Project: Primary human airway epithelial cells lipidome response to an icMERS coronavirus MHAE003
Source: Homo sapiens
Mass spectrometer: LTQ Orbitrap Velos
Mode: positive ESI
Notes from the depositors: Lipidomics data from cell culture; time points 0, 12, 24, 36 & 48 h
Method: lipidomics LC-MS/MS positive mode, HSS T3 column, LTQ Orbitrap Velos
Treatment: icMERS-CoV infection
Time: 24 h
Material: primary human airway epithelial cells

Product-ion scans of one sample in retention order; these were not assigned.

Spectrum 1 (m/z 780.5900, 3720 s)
[
m/z=364.2789; y=85,
m/z=389.3717; y=101,
m/z=390.3103; y=999,
m/z=391.3290; y=390,
m/z=392.3188; y=270,
m/z=417.4041; y=44,
m/z=418.3410; y=154,
m/z=420.3740; y=49,
m/z=639.6720; y=58,
m/z=656.7144; y=47,
m/z=721.5690; y=53,
m/z=736.6500; y=421,
m/z=737.6266; y=224,
m/z=762.6803; y=236
]

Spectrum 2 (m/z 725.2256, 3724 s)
[
m/z=361.3752; y=157,
m/z=364.2491; y=531,
m/z=365.2675; y=128,
m/z=390.2695; y=216,
m/z=425.3718; y=147,
m/z=451.4200; y=161,
m/z=577.7067; y=307,
m/z=608.8154; y=160,
m/z=666.6055; y=154,
m/z=669.6375; y=185,
m/z=681.5717; y=999,
m/z=682.5836; y=415,
m/z=706.7073; y=513,
m/z=707.6631; y=453
]

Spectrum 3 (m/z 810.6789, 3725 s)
[
m/z=146.9814; y=312,
m/z=184.0727; y=999,
m/z=207.9973; y=99,
m/z=264.2678; y=133,
m/z=605.5444; y=70,
m/z=626.5831; y=96,
m/z=627.5876; y=860,
m/z=751.5806; y=403
]

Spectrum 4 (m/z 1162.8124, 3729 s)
[
m/z=411.7122; y=135,
m/z=644.8494; y=165,
m/z=656.8716; y=370,
m/z=657.8045; y=761,
m/z=658.7845; y=857,
m/z=674.9236; y=137,
m/z=675.7632; y=999,
m/z=676.9016; y=978,
m/z=836.8800; y=220,
m/z=929.8422; y=136,
m/z=999.9205; y=150,
m/z=1000.9530; y=515,
m/z=1104.1592; y=151,
m/z=1144.9973; y=369
]

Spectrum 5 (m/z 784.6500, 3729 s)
[
m/z=184.0727; y=999,
m/z=366.3071; y=45,
m/z=390.2754; y=43,
m/z=391.2789; y=72,
m/z=393.3349; y=214,
m/z=394.3383; y=406,
m/z=395.3415; y=290
]

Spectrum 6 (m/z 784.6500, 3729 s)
[
m/z=184.0468; y=160,
m/z=390.2992; y=730,
m/z=391.3315; y=999,
m/z=392.3169; y=571,
m/z=393.3689; y=215,
m/z=394.3806; y=372,
m/z=395.3796; y=230,
m/z=418.3886; y=80,
m/z=419.3586; y=136,
m/z=420.4320; y=82,
m/z=604.7019; y=58,
m/z=643.7417; y=371,
m/z=765.7217; y=68,
m/z=766.7539; y=625
]

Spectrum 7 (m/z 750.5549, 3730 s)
[
m/z=164.0077; y=60,
m/z=184.0727; y=999,
m/z=185.0764; y=251,
m/z=186.0770; y=91,
m/z=626.5833; y=174,
m/z=707.4965; y=45
]

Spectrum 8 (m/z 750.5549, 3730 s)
[
m/z=184.0573; y=651,
m/z=185.0497; y=189,
m/z=186.1086; y=67,
m/z=361.3214; y=51,
m/z=390.3667; y=242,
m/z=412.4308; y=60,
m/z=451.4985; y=64,
m/z=603.6946; y=70,
m/z=608.6863; y=51,
m/z=609.6803; y=496,
m/z=626.6772; y=999,
m/z=663.6328; y=56,
m/z=707.6091; y=616,
m/z=732.7083; y=156
]

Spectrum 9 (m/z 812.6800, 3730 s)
[
m/z=184.0632; y=999,
m/z=185.1884; y=59,
m/z=208.0926; y=287,
m/z=574.5820; y=78,
m/z=627.7327; y=380,
m/z=631.7620; y=62,
m/z=632.9291; y=69,
m/z=648.8545; y=120,
m/z=657.7407; y=58,
m/z=671.7467; y=866,
m/z=725.9655; y=170,
m/z=753.7306; y=300,
m/z=782.7449; y=65,
m/z=794.9663; y=389
]

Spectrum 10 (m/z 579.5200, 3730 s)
[
m/z=135.0880; y=119,
m/z=149.1642; y=98,
m/z=239.2012; y=511,
m/z=240.2126; y=490,
m/z=247.2409; y=211,
m/z=248.2425; y=212,
m/z=265.2585; y=926,
m/z=266.2574; y=999,
m/z=267.2042; y=131,
m/z=313.3059; y=254,
m/z=314.2989; y=261,
m/z=321.3025; y=214,
m/z=322.3015; y=270,
m/z=504.5883; y=165
]

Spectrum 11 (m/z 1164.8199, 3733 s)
[
m/z=292.1867; y=487,
m/z=333.1688; y=849,
m/z=525.2166; y=614,
m/z=593.5632; y=979,
m/z=613.7711; y=733,
m/z=644.8448; y=645,
m/z=657.8387; y=499,
m/z=658.8815; y=489,
m/z=672.8589; y=747,
m/z=807.6993; y=450,
m/z=822.2273; y=999,
m/z=886.7075; y=488,
m/z=1115.8977; y=516,
m/z=1146.2932; y=544
]

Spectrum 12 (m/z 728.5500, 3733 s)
[
m/z=339.3477; y=230,
m/z=364.3390; y=150,
m/z=365.3511; y=58,
m/z=390.3406; y=999,
m/z=392.3127; y=67,
m/z=710.6685; y=141
]

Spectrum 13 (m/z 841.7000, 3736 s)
[
m/z=184.0862; y=999,
m/z=185.0673; y=236,
m/z=186.0258; y=84,
m/z=656.8004; y=144,
m/z=782.8192; y=60,
m/z=783.8729; y=122,
m/z=823.9341; y=307
]

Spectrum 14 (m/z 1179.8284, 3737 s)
[
m/z=432.2994; y=357,
m/z=554.4462; y=183,
m/z=567.5752; y=263,
m/z=578.3522; y=266,
m/z=588.4316; y=277,
m/z=598.3104; y=285,
m/z=694.9209; y=489,
m/z=897.8975; y=241,
m/z=1018.7690; y=275,
m/z=1109.9005; y=520,
m/z=1123.1227; y=365,
m/z=1124.8770; y=234,
m/z=1145.1935; y=348,
m/z=1162.8765; y=999
]

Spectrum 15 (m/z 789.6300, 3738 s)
[
m/z=184.0363; y=999,
m/z=185.0526; y=175,
m/z=604.6743; y=222,
m/z=771.8760; y=88
]

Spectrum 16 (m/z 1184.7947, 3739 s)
[
m/z=1022.9457; y=999,
m/z=1023.9008; y=212
]

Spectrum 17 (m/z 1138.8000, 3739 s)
[
m/z=518.5140; y=353,
m/z=552.4437; y=785,
m/z=578.5217; y=537,
m/z=630.6740; y=432,
m/z=632.7957; y=298,
m/z=651.6818; y=299,
m/z=652.9965; y=420,
m/z=771.8712; y=558,
m/z=796.4358; y=298,
m/z=891.8160; y=593,
m/z=998.9536; y=302,
m/z=1079.9446; y=383,
m/z=1095.2688; y=500,
m/z=1121.0955; y=999
]

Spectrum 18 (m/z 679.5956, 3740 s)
[
m/z=184.0721; y=99,
m/z=440.2053; y=71,
m/z=441.2108; y=79,
m/z=510.2816; y=130,
m/z=511.2872; y=180,
m/z=566.3455; y=416,
m/z=567.3481; y=999,
m/z=623.4111; y=184
]

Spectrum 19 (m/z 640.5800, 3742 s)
[
m/z=264.2677; y=999,
m/z=266.2834; y=43,
m/z=284.2943; y=63,
m/z=292.2990; y=383,
m/z=296.3298; y=43,
m/z=412.4131; y=75,
m/z=622.6086; y=390
]

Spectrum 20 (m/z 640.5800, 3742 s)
[
m/z=264.2949; y=541,
m/z=292.3284; y=222,
m/z=339.3068; y=160,
m/z=340.3211; y=320,
m/z=341.3168; y=208,
m/z=412.4462; y=78,
m/z=605.6388; y=402,
m/z=621.7689; y=103,
m/z=622.7253; y=999,
m/z=623.6411; y=457
]

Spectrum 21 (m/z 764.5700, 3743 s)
[
m/z=100.1117; y=43,
m/z=102.1275; y=179,
m/z=184.0727; y=999,
m/z=185.0764; y=231,
m/z=186.0772; y=113,
m/z=255.2313; y=88,
m/z=256.2349; y=54,
m/z=266.2836; y=316,
m/z=292.2990; y=370,
m/z=294.3139; y=55,
m/z=320.3294; y=62,
m/z=491.3710; y=56,
m/z=575.5065; y=44
]

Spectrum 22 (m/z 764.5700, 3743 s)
[
m/z=184.1086; y=999,
m/z=185.0841; y=169,
m/z=186.0775; y=143,
m/z=255.2477; y=235,
m/z=266.3066; y=592,
m/z=292.3286; y=306,
m/z=465.4216; y=281,
m/z=467.5335; y=247,
m/z=491.4463; y=434,
m/z=575.5907; y=220,
m/z=579.6523; y=464,
m/z=677.5977; y=140,
m/z=746.8599; y=318,
m/z=747.7765; y=158
]

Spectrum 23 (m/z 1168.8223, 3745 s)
[
m/z=566.5019; y=329,
m/z=601.3768; y=590,
m/z=665.2003; y=214,
m/z=682.6597; y=857,
m/z=827.2236; y=209,
m/z=831.7505; y=999,
m/z=844.9161; y=523,
m/z=1007.0038; y=274,
m/z=1064.1571; y=208,
m/z=1087.8790; y=195,
m/z=1088.5955; y=773,
m/z=1123.0405; y=274,
m/z=1150.8287; y=256,
m/z=1151.9282; y=199
]

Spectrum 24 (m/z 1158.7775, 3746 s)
[
m/z=996.9304; y=999,
m/z=997.8774; y=154
]

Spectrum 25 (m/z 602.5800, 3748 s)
[
m/z=264.2886; y=803,
m/z=265.1624; y=57,
m/z=282.3111; y=79,
m/z=572.6634; y=146,
m/z=584.6516; y=999
]

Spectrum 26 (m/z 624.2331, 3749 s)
[
m/z=149.0444; y=521,
m/z=167.0547; y=214,
m/z=209.0100; y=41,
m/z=221.0836; y=822,
m/z=225.0421; y=999,
m/z=227.0204; y=44,
m/z=239.0939; y=573,
m/z=281.0500; y=203,
m/z=295.1024; y=131,
m/z=296.3302; y=70,
m/z=299.0606; y=375,
m/z=355.0685; y=53,
m/z=368.3869; y=44,
m/z=606.6500; y=63
]

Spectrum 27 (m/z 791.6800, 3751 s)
[
m/z=184.0943; y=850,
m/z=185.0695; y=234,
m/z=186.0576; y=93,
m/z=605.6369; y=116,
m/z=606.6572; y=999,
m/z=773.8591; y=113
]

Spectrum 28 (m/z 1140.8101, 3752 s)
[
m/z=487.9442; y=193,
m/z=512.5212; y=281,
m/z=538.3894; y=999,
m/z=555.4301; y=225,
m/z=556.6302; y=384,
m/z=582.4885; y=192,
m/z=645.6543; y=242,
m/z=779.8789; y=317,
m/z=884.9612; y=205,
m/z=931.0688; y=310,
m/z=972.9718; y=348,
m/z=1066.6553; y=210,
m/z=1109.0217; y=478,
m/z=1123.0271; y=668
]

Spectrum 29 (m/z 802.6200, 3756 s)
[
m/z=184.0265; y=111,
m/z=659.7172; y=72,
m/z=660.7351; y=114,
m/z=661.7017; y=999
]

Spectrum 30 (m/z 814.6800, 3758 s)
[
m/z=184.0836; y=999,
m/z=185.0936; y=123,
m/z=629.6382; y=104,
m/z=796.8143; y=242
]

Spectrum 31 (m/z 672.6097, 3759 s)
[
m/z=413.4435; y=73,
m/z=563.6708; y=44,
m/z=614.5363; y=43,
m/z=637.6924; y=307,
m/z=654.6562; y=673,
m/z=655.6652; y=999
]

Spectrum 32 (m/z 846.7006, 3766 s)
[
m/z=184.0726; y=999,
m/z=185.0764; y=185,
m/z=186.0767; y=118,
m/z=661.6071; y=175
]

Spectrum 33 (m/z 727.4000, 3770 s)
[
m/z=334.3665; y=122,
m/z=340.0494; y=238,
m/z=340.9850; y=60,
m/z=342.0706; y=174,
m/z=351.3752; y=999,
m/z=352.3951; y=503,
m/z=353.3942; y=442,
m/z=364.4425; y=74,
m/z=708.9473; y=109,
m/z=709.7216; y=437,
m/z=710.4808; y=729
]

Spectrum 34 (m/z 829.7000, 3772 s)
[
m/z=183.9900; y=999,
m/z=184.9714; y=240,
m/z=185.9606; y=100,
m/z=688.8406; y=63,
m/z=811.8125; y=391
]

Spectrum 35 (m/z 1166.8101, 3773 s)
[
m/z=517.5815; y=396,
m/z=564.3556; y=392,
m/z=578.4905; y=820,
m/z=580.3768; y=360,
m/z=582.5917; y=573,
m/z=662.7177; y=256,
m/z=679.7203; y=233,
m/z=708.5900; y=506,
m/z=1005.0337; y=999,
m/z=1006.1484; y=410,
m/z=1070.2223; y=221,
m/z=1073.2422; y=319,
m/z=1107.3031; y=283,
m/z=1130.8909; y=272
]

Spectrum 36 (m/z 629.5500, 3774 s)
[
m/z=262.2976; y=110,
m/z=263.2784; y=73,
m/z=264.3044; y=361,
m/z=265.3219; y=296,
m/z=347.3658; y=87,
m/z=537.7189; y=47,
m/z=555.6294; y=97,
m/z=573.7345; y=108,
m/z=599.7392; y=138,
m/z=610.7589; y=210,
m/z=611.7303; y=999
]

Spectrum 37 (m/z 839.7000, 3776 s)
[
m/z=184.0918; y=999,
m/z=656.7468; y=74,
m/z=698.7556; y=44,
m/z=779.7799; y=328,
m/z=780.7262; y=896,
m/z=792.6688; y=41,
m/z=821.8333; y=280
]

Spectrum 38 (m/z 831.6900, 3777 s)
[
m/z=184.0914; y=999,
m/z=646.7118; y=80,
m/z=690.8252; y=72,
m/z=788.6368; y=143,
m/z=813.8402; y=351
]

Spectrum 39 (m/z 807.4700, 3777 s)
[
m/z=390.3367; y=89,
m/z=408.3860; y=80,
m/z=551.6622; y=57,
m/z=622.6945; y=101,
m/z=666.7147; y=164,
m/z=682.7402; y=67,
m/z=683.8026; y=123,
m/z=684.7842; y=70,
m/z=748.7043; y=378,
m/z=749.8386; y=68,
m/z=763.7419; y=319,
m/z=764.7542; y=999,
m/z=789.1409; y=84,
m/z=789.9651; y=195
]

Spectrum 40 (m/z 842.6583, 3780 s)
[
m/z=184.0526; y=999,
m/z=184.9529; y=213,
m/z=657.8317; y=52,
m/z=658.7396; y=359
]

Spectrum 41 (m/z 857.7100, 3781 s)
[
m/z=184.1221; y=999,
m/z=672.7594; y=59,
m/z=694.8375; y=129,
m/z=695.8302; y=915,
m/z=797.8630; y=113,
m/z=798.7836; y=376,
m/z=839.8677; y=626
]

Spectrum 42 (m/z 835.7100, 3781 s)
[
m/z=184.0411; y=259,
m/z=185.0218; y=84,
m/z=652.7295; y=48,
m/z=776.6996; y=999,
m/z=817.8622; y=52
]

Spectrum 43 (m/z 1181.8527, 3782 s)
[
m/z=496.7502; y=341,
m/z=605.5105; y=522,
m/z=642.7279; y=414,
m/z=696.8854; y=320,
m/z=702.6202; y=367,
m/z=709.5388; y=446,
m/z=822.8610; y=446,
m/z=840.9873; y=583,
m/z=1020.9847; y=589,
m/z=1052.3856; y=318,
m/z=1066.0514; y=335,
m/z=1082.8424; y=532,
m/z=1139.1598; y=357,
m/z=1165.2051; y=999
]

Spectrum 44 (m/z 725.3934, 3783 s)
[
m/z=333.3647; y=256,
m/z=340.0235; y=235,
m/z=351.3661; y=999,
m/z=707.7722; y=116,
m/z=708.4443; y=467
]

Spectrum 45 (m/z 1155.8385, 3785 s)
[
m/z=529.4197; y=243,
m/z=553.4144; y=183,
m/z=555.2725; y=224,
m/z=568.5897; y=204,
m/z=676.5935; y=258,
m/z=773.4764; y=253,
m/z=995.2428; y=472,
m/z=1013.8934; y=212,
m/z=1014.9891; y=186,
m/z=1025.8746; y=192,
m/z=1096.9646; y=278,
m/z=1110.4604; y=181,
m/z=1137.7421; y=399,
m/z=1155.8267; y=999
]

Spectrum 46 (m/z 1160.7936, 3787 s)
[
m/z=998.9353; y=999,
m/z=999.9250; y=119
]

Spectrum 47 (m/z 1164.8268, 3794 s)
[
m/z=310.3233; y=126,
m/z=554.8536; y=66,
m/z=562.5685; y=134,
m/z=606.4609; y=144,
m/z=660.8375; y=418,
m/z=676.8718; y=63,
m/z=677.7838; y=111,
m/z=678.9193; y=680,
m/z=822.8772; y=87,
m/z=841.1394; y=138,
m/z=1002.9725; y=999,
m/z=1093.1849; y=67,
m/z=1106.8171; y=122,
m/z=1147.0188; y=356
]

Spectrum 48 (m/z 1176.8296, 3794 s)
[
m/z=309.2770; y=47,
m/z=573.3588; y=42,
m/z=625.8618; y=59,
m/z=877.7056; y=42,
m/z=1012.9653; y=42,
m/z=1014.9163; y=999,
m/z=1016.1442; y=86,
m/z=1096.5469; y=49,
m/z=1159.0361; y=92,
m/z=1168.0491; y=47
]

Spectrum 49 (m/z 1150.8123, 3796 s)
[
m/z=475.4780; y=202,
m/z=485.3695; y=283,
m/z=548.4615; y=727,
m/z=568.9104; y=306,
m/z=645.6613; y=247,
m/z=646.6794; y=548,
m/z=662.7798; y=395,
m/z=663.7534; y=648,
m/z=664.7194; y=999,
m/z=830.5754; y=292,
m/z=836.9281; y=231,
m/z=988.7949; y=216,
m/z=1020.9360; y=224,
m/z=1132.8198; y=229
]

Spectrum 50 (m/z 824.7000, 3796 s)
[
m/z=184.0011; y=114,
m/z=683.6663; y=281,
m/z=764.7783; y=91,
m/z=765.7098; y=999,
m/z=806.7877; y=86
]

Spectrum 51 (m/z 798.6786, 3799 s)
[
m/z=184.0924; y=205,
m/z=309.3199; y=54,
m/z=459.4956; y=45,
m/z=657.7296; y=999,
m/z=739.7152; y=105,
m/z=780.8156; y=208
]

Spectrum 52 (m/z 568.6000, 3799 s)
[
m/z=267.3216; y=926,
m/z=268.2994; y=999,
m/z=269.2794; y=131,
m/z=300.3680; y=222,
m/z=301.3459; y=164,
m/z=312.3803; y=76,
m/z=313.3425; y=54,
m/z=549.7000; y=221,
m/z=550.7158; y=359,
m/z=551.6981; y=113
]

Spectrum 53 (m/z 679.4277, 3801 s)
[
m/z=567.3892; y=361,
m/z=623.4222; y=999,
m/z=660.7957; y=99,
m/z=661.7940; y=81
]

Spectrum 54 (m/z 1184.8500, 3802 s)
[
m/z=141.1417; y=71,
m/z=185.7819; y=70,
m/z=252.9628; y=79,
m/z=353.9301; y=82,
m/z=372.2549; y=88,
m/z=387.8961; y=85,
m/z=409.6782; y=76,
m/z=509.5242; y=76,
m/z=730.6967; y=80,
m/z=798.7396; y=83,
m/z=1022.7467; y=999,
m/z=1023.7240; y=174,
m/z=1085.9471; y=86,
m/z=1156.0289; y=77
]

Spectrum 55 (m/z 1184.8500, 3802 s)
[
m/z=560.1821; y=59,
m/z=582.1946; y=48,
m/z=1022.9663; y=999,
m/z=1023.9784; y=299,
m/z=1097.7001; y=44,
m/z=1125.4160; y=42,
m/z=1138.1477; y=41,
m/z=1167.0287; y=228
]

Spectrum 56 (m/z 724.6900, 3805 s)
[
m/z=340.1386; y=264,
m/z=364.3913; y=243,
m/z=386.4606; y=151,
m/z=508.6920; y=67,
m/z=551.8763; y=62,
m/z=561.6263; y=64,
m/z=605.7401; y=74,
m/z=666.8314; y=564,
m/z=679.5890; y=189,
m/z=681.7148; y=512,
m/z=689.8097; y=214,
m/z=705.8497; y=253,
m/z=706.9387; y=465,
m/z=708.2665; y=999
]

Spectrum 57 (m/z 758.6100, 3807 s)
[
m/z=184.0385; y=89,
m/z=364.2766; y=999,
m/z=367.3682; y=82,
m/z=392.3156; y=337,
m/z=395.3711; y=390,
m/z=740.7123; y=214
]

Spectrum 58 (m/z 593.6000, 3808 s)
[
m/z=309.3857; y=999,
m/z=310.3123; y=207,
m/z=327.3807; y=326,
m/z=575.7111; y=126
]

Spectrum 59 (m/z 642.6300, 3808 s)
[
m/z=264.2673; y=101,
m/z=265.2707; y=107,
m/z=282.2785; y=151,
m/z=283.2818; y=174,
m/z=297.3333; y=60,
m/z=300.2893; y=139,
m/z=301.2924; y=265,
m/z=302.2957; y=78,
m/z=319.3027; y=90,
m/z=353.3954; y=81,
m/z=582.6090; y=69,
m/z=596.6243; y=75,
m/z=606.6075; y=119,
m/z=624.6160; y=999
]

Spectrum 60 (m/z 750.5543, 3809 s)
[
m/z=95.0853; y=45,
m/z=120.9657; y=146,
m/z=146.9808; y=42,
m/z=164.0077; y=231,
m/z=184.0727; y=999,
m/z=185.0766; y=228,
m/z=186.0773; y=104,
m/z=361.2723; y=86,
m/z=587.5364; y=66,
m/z=609.5181; y=74,
m/z=626.5830; y=108,
m/z=707.4968; y=171
]
